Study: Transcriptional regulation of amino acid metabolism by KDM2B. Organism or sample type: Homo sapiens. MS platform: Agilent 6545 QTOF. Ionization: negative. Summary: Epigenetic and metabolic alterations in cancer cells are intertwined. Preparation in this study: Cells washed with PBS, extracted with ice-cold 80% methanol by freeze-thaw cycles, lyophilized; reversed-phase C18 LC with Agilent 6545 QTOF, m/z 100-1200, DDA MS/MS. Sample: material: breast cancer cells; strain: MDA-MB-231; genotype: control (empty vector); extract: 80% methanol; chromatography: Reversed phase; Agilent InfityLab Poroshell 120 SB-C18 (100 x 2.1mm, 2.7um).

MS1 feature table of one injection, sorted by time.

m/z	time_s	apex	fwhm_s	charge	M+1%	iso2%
263.0581	85	3.8e4	3	-	-	-
869.0493	86	2.5e5	3	-	-	-
891.0321	86	2.3e5	3	-	-	-
539.9941	86	1.7e5	5	-	-	-
497.1021	86	1.7e5	4	-	-	-
501.9729	86	1.3e5	6	-	-	-
102.0182	86	1.3e5	5	-	-	-
543.9434	86	1.2e5	8	-	-	-
663.9673	86	1.1e5	3	-	-	-
482.1024	86	1.1e5	3	-	-	-
970.9920	86	8.8e4	3	-	-	-
852.0079	86	8.0e4	5	-	-	-
949.0134	86	6.1e4	3	-	-	-
531.9868	86	5.2e4	6	-	-	-
1034.9673	86	4.4e4	3	-	-	-
492.4608	86	4.3e4	5	2	87	-
555.9880	86	4.1e4	3	-	-	-
683.9728	86	3.7e5	3	-	-	-
445.0212	86	3.5e5	3	-	-	-
482.9607	86	3.4e5	15	-	-	-
561.9774	86	2.6e5	5	-	-	-
352.0321	86	2.1e5	3	-	-	-
750.0582	86	1.7e5	3	-	-	-
348.9731	86	1.7e5	3	-	-	-
705.9564	86	1.6e5	3	-	-	-
772.0413	86	1.4e5	3	-	-	-
620.0023	86	1.3e5	3	-	-	-
701.9849	86	1.3e5	3	-	-	-
762.0777	86	1.2e5	2	-	-	-
304.9912	86	1.2e5	3	-	-	-
368.8905	86	1.0e5	5	-	-	-
830.0246	86	8.6e4	4	-	-	-
203.1028	86	8.3e4	3	-	-	-
714.0670	86	8.1e4	3	-	-	-
873.9894	86	8.0e4	3	-	-	-
206.9459	86	6.8e4	3	-	-	-
800.0275	86	6.6e4	3	-	-	-
677.9640	86	6.5e4	7	-	-	-
137.0231	86	5.8e4	13	-	-	-
519.0837	86	5.4e4	3	-	-	-
261.0419	86	4.1e4	4	-	-	-
648.9312	86	4.0e4	9	-	-	-
535.9556	86	3.6e4	6	-	-	-
250.9285	87	3.6e5	5	-	-	-
421.0063	87	3.1e5	3	-	-	-
222.9830	87	3.1e5	3	-	-	-
485.1014	87	2.6e5	6	1	23	12
408.9766	87	2.5e5	3	-	-	-
235.0265	87	2.2e5	5	-	-	-
253.9865	87	1.6e5	4	-	-	-
216.0191	87	1.6e5	4	-	-	-
595.9577	87	1.4e5	14	-	-	-
536.9917	87	1.2e5	2	-	-	-
510.0041	87	1.0e5	6	-	-	-
764.0526	87	1.0e5	4	-	-	-
308.8866	87	9.8e4	4	-	-	-
126.0183	87	9.5e4	5	-	-	-
784.0619	87	8.9e4	3	-	-	-
372.9322	87	7.3e4	3	-	-	-
428.9143	87	6.7e4	3	-	-	-
386.8310	87	6.2e4	3	-	-	-
647.0644	87	5.7e4	3	-	-	-
803.9305	87	4.8e4	3	-	-	-
567.0526	87	4.7e4	7	-	-	-
495.9854	87	4.6e4	6	-	-	-
311.9459	87	4.1e4	4	-	-	-
272.9101	88	3.2e5	3	-	-	-
391.0158	88	2.4e5	4	-	-	-
521.9588	88	2.3e5	6	-	-	-
144.0289	88	2.1e5	4	-	-	-
330.8690	88	1.8e5	3	-	-	-
280.9417	88	1.5e5	5	-	-	-
438.9452	88	1.3e5	4	-	-	-
346.0211	88	7.8e4	3	-	-	-
350.9499	88	7.3e4	3	-	-	-
312.9287	88	7.1e4	3	-	-	-
388.8275	88	6.4e4	3	-	-	-
496.9044	88	5.7e4	3	-	-	-
234.0300	88	5.6e4	4	-	-	-
412.9981	88	5.2e4	3	-	-	-
187.0043	88	4.2e4	3	-	-	-
288.0532	88	2.5e5	3	-	-	-
302.0495	88	2.2e5	3	-	-	-
111.0185	88	2.0e5	6	-	-	-
98.0232	88	1.6e5	6	-	-	-
579.9160	88	7.9e4	6	-	-	-
498.9018	88	5.2e4	3	-	-	-
745.9725	88	4.2e4	4	-	-	-
532.4442	88	4.2e4	12	-	-	-
278.0545	88	3.6e4	3	-	-	-
197.8069	89	3.6e5	9	-	-	-
607.9116	89	3.1e5	11	-	-	-
206.0010	89	3.0e5	4	-	-	-
195.8101	89	2.7e5	10	-	-	-
261.9634	89	2.3e5	4	-	-	-
214.0325	89	2.1e5	3	-	-	-
247.9763	89	1.8e5	4	-	-	-
266.0051	89	1.8e5	4	-	-	-
244.0222	89	1.5e5	4	-	-	-
263.9604	89	1.4e5	4	-	-	-
182.0215	89	1.3e5	4	-	-	-
665.8698	89	1.1e5	6	-	-	-
319.9213	89	8.1e4	4	-	-	-
504.9430	89	8.1e4	14	-	-	-
104.0339	89	7.9e4	6	-	-	-
269.9588	89	7.6e4	6	-	-	-
321.9190	89	6.8e4	4	-	-	-
337.0554	89	6.1e4	4	-	-	-
384.7181	89	5.3e4	6	-	-	-
309.9767	89	5.3e4	5	-	-	-
617.9398	89	5.3e4	11	-	-	-
496.1177	89	5.3e4	3	-	-	-
379.8775	89	4.3e4	3	-	-	-
725.8256	89	4.1e4	6	-	-	-
578.5159	89	4.0e4	3	-	-	-
201.8013	89	3.8e4	8	-	-	-
214.8830	90	3.4e5	5	-	-	-
266.8041	90	2.5e5	5	-	-	-
220.8703	90	1.6e5	6	-	-	-
218.8733	90	1.6e5	8	-	-	-
192.0329	90	1.5e5	4	-	-	-
330.8013	90	1.4e5	4	-	-	-
326.7589	90	1.3e5	5	-	-	-
256.8761	90	1.2e5	9	-	-	-
328.8036	90	1.2e5	4	-	-	-
286.0701	90	9.2e4	4	-	-	-
388.7592	90	7.9e4	4	-	-	-
218.0350	90	7.4e4	9	-	-	-
236.8656	90	7.2e4	6	-	-	-
271.9920	90	6.9e4	4	-	-	-
356.8457	90	6.8e4	5	-	-	-
230.0473	90	6.7e4	4	-	-	-
743.9733	90	6.3e4	4	-	-	-
386.7155	90	6.1e4	6	-	-	-
390.7572	90	6.1e4	4	-	-	-
284.7746	90	5.8e4	4	-	-	-
364.8779	90	5.3e4	5	-	-	-
359.1680	90	5.0e4	4	-	-	-
258.8733	90	4.6e4	7	-	-	-
207.8360	90	4.2e4	8	-	-	-
589.0042	90	4.1e4	3	-	-	-
662.1029	90	3.6e4	3	-	-	-
352.7834	90	3.6e4	5	-	-	-
210.8417	91	3.1e5	6	-	-	-
272.8427	91	2.6e5	4	-	-	-
134.9421	91	2.3e5	6	-	-	-
208.8444	91	2.3e5	6	-	-	-
228.9024	91	1.9e5	8	-	-	-
222.9151	91	1.6e5	8	-	-	-
278.8298	91	1.4e5	6	-	-	-
296.8886	91	1.3e5	5	-	-	-
306.9187	91	1.2e5	7	-	-	-
276.8322	91	1.2e5	6	-	-	-
98.9476	91	1.0e5	5	-	-	-
119.9455	91	9.3e4	8	-	-	-
280.8266	91	7.9e4	4	-	-	-
140.9116	91	6.9e4	8	-	-	-
292.8272	91	4.8e4	6	-	-	-
314.8350	91	4.6e4	5	-	-	-
336.7886	91	4.5e4	4	-	-	-
354.8492	91	4.3e4	5	-	-	-
266.9053	91	4.0e4	7	-	-	-
244.1297	91	3.7e4	3	-	-	-
395.1456	91	3.7e4	3	-	-	-
506.1553	91	3.7e5	4	1	21	-
231.0984	91	3.3e5	4	1	9	-
213.9939	91	2.8e5	3	-	-	-
238.9312	91	2.2e5	8	-	-	-
288.8588	91	1.3e5	6	-	-	-
230.8994	91	1.3e5	5	-	-	-
232.9439	91	1.3e5	9	-	-	-
164.8350	91	1.2e5	6	-	-	-
240.9281	91	1.2e5	8	-	-	-
528.1381	91	1.1e5	4	-	-	-
298.8872	91	1.0e5	7	-	-	-
215.9910	91	1.0e5	3	-	-	-
178.0169	91	9.7e4	4	-	-	-
316.9474	91	8.8e4	8	-	-	-
250.8606	91	7.9e4	3	-	-	-
675.9792	91	6.0e4	3	-	-	-
324.7624	91	5.5e4	6	-	-	-
346.8174	91	4.7e4	4	-	-	-
374.9065	91	4.6e4	8	-	-	-
384.9342	91	4.5e4	8	-	-	-
294.8241	91	4.1e4	5	-	-	-
254.9259	91	4.1e4	8	-	-	-
312.8847	91	3.7e4	4	-	-	-
168.8351	91	3.7e4	3	-	-	-
204.9691	92	3.3e5	4	-	-	-
264.9732	92	3.3e5	4	-	-	-
249.9709	92	2.7e5	4	1	9	64
282.9138	92	2.6e5	4	-	-	-
226.9514	92	2.4e5	3	-	-	-
180.0325	92	2.3e5	4	-	-	-
198.9172	92	1.7e5	9	-	-	-
286.9546	92	1.6e5	4	-	-	-
284.9101	92	1.5e5	4	-	-	-
497.1016	92	1.4e5	5	1	17	-
194.0580	92	1.3e5	4	-	-	-
340.8713	92	9.7e4	4	-	-	-
